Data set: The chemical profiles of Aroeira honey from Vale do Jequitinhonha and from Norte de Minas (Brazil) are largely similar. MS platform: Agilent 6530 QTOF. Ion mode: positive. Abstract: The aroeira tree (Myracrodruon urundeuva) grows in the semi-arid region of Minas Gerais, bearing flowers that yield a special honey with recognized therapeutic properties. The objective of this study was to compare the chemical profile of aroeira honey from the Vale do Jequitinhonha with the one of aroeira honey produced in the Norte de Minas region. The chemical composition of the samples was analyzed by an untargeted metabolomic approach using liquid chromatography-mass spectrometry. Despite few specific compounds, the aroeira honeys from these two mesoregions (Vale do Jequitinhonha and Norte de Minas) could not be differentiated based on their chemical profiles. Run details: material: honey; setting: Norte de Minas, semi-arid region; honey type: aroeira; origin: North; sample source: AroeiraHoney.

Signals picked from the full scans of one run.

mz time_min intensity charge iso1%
513.034 2.38 1.3e3 - -
315.157 2.38 1.3e3 - -
283.110 2.38 1.2e3 - -
130.993 2.38 9.5e2 - -
400.181 2.38 9.2e2 - -
440.181 2.38 9.1e2 - -
216.087 2.39 3.7e3 - -
216.980 2.39 3.6e3 - -
159.024 2.39 3.0e3 - -
155.025 2.39 3.0e3 - -
414.161 2.39 2.6e3 - -
291.123 2.39 2.5e3 - -
201.046 2.39 2.5e3 - -
241.082 2.39 2.5e3 - -
126.948 2.39 2.4e3 - -
379.066 2.39 2.4e3 - -
433.021 2.39 2.2e3 - -
244.119 2.39 2.1e3 - -
202.107 2.39 2.0e3 - -
597.109 2.39 1.6e3 - -
183.052 2.39 1.6e3 - -
396.149 2.39 1.6e3 - -
277.050 2.39 1.5e3 - -
399.084 2.39 1.4e3 - -
185.031 2.39 1.4e3 - -
126.970 2.39 1.4e3 - -
140.963 2.39 1.4e3 - -
202.071 2.39 1.3e3 - -
274.087 2.39 1.3e3 - -
458.187 2.39 1.1e3 - -
109.101 2.39 1.0e3 - -
219.048 2.40 3.3e3 - -
260.114 2.40 3.2e3 - -
250.128 2.40 3.0e3 - -
144.022 2.40 2.8e3 - -
102.056 2.40 2.8e3 - -
229.031 2.40 2.7e3 - -
290.123 2.40 2.6e3 - -
259.041 2.40 2.2e3 - -
449.003 2.40 2.2e3 - -
405.048 2.40 2.1e3 - -
173.028 2.40 2.0e3 - -
220.083 2.40 1.8e3 - -
176.969 2.40 1.8e3 - -
495.018 2.40 1.7e3 - -
172.974 2.40 1.6e3 - -
140.022 2.40 1.3e3 - -
387.040 2.40 1.3e3 - -
236.990 2.40 1.2e3 - -
241.028 2.40 1.1e3 - -
289.057 2.41 3.4e3 - -
217.155 2.41 3.1e3 - -
349.070 2.41 2.0e3 - -
245.052 2.41 1.9e3 - -
821.162 2.41 1.4e3 - -
470.183 2.41 1.1e3 - -
279.001 2.41 9.7e2 - -
126.059 2.41 9.1e2 - -
363.604 2.42 3.7e3 - -
695.208 2.42 3.6e3 2 54
729.158 2.42 2.9e3 - -
759.163 2.42 2.7e3 - -
622.168 2.42 2.5e3 - -
277.102 2.42 2.4e3 - -
372.094 2.42 2.1e3 - -
775.140 2.42 1.8e3 - -
773.111 2.42 1.7e3 - -
703.196 2.42 1.7e3 - -
172.062 2.42 1.6e3 - -
577.110 2.42 1.5e3 - -
451.614 2.42 1.5e3 - -
549.092 2.42 1.3e3 - -
221.056 2.42 1.2e3 - -
436.136 2.42 1.1e3 - -
871.254 2.42 9.9e2 - -
776.234 2.43 3.5e3 2 75
161.027 2.43 3.4e3 - -
132.066 2.43 1.6e3 - -
294.120 2.43 1.4e3 - -
170.535 2.43 9.2e2 - -
162.075 2.43 2.2e3 - -
152.024 2.43 2.1e3 - -
784.219 2.43 1.6e3 1 67
487.170 2.44 2.6e3 - -
201.050 2.44 2.4e3 - -
140.986 2.44 2.0e3 - -
811.269 2.44 1.5e3 - -
865.242 2.44 1.1e3 - -
381.143 2.45 3.7e3 - -
282.076 2.45 3.6e3 2 30
192.044 2.45 3.5e3 - -
182.996 2.45 3.1e3 - -
337.022 2.45 2.3e3 - -
530.167 2.45 1.1e3 - -
1100.339 2.45 9.5e2 - -
196.064 2.45 9.4e2 - -
365.058 2.46 1.9e3 - -
152.987 2.46 1.7e3 - -
146.024 2.47 3.4e3 - -
311.075 2.47 3.2e3 - -
